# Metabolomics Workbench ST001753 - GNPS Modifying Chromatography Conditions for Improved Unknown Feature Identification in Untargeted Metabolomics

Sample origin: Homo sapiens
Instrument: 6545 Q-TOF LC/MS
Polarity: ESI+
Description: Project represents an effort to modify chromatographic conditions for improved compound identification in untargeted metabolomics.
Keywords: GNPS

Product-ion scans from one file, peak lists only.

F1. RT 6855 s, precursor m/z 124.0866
mz,intensity
124.0850,100
83.0611,66
43.0289,13
42.0348,7
107.0573,5
66.0355,4

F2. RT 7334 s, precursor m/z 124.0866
mz,intensity
83.0603,100
124.0851,72
42.0348,67
79.0513,20
42.0619,3

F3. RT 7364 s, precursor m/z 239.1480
mz,intensity
45.0339,100
112.0468,22
139.0914,8

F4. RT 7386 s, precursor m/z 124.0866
mz,intensity
42.0340,100
124.0852,66
83.0605,46
107.0609,39

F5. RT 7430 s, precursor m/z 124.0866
mz,intensity
83.0607,100
124.0844,89
80.0487,41
42.0340,38
43.0176,25
107.0610,16

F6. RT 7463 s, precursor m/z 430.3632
mz,intensity
45.0455,100
256.1223,19
240.1496,10
216.9718,6
399.1616,4

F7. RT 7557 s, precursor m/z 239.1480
mz,intensity
45.0343,100
69.0699,21
95.0832,12
45.0605,4

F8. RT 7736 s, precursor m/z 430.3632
mz,intensity
45.0449,100
277.0172,15
147.1151,12
194.1398,6

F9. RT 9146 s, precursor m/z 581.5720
mz,intensity
537.5341,100
45.0456,58
299.3030,36
281.2929,20
282.2770,19
538.5327,18
113.0620,9
89.0602,6
300.3037,6
355.0025,4
234.2158,4
107.9660,3
44.0475,3
210.1826,3
508.3750,3
332.3262,3
581.5695,3

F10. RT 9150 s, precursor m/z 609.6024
mz,intensity
565.5651,100
45.0449,63
355.0652,24
566.5673,23
281.2908,19
282.2817,18
299.3058,14
206.1312,9
309.3302,9
609.5954,8
327.3369,8
147.0612,7
310.3047,7
283.2809,7
565.4333,5
43.0177,5
566.5167,5
415.0291,5

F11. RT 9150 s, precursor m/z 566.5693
mz,intensity
566.5687,100
282.2873,45
300.3058,43
310.3233,39
309.3267,35
299.3052,32
311.3146,27
327.3372,26
281.2937,25
328.3369,17
283.2820,11
548.5486,10
301.3181,9
85.1037,8
57.0709,7
151.1488,7
97.0997,6
522.4792,6

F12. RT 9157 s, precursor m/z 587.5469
mz,intensity
587.5483,100
85.1025,12
45.0452,10
87.0424,9
99.1153,8
266.1650,5
284.2582,4
553.4371,3
399.2382,3
341.3096,2
113.1294,2
393.1861,1
543.4520,1
216.9219,1
584.7172,1
266.1999,1
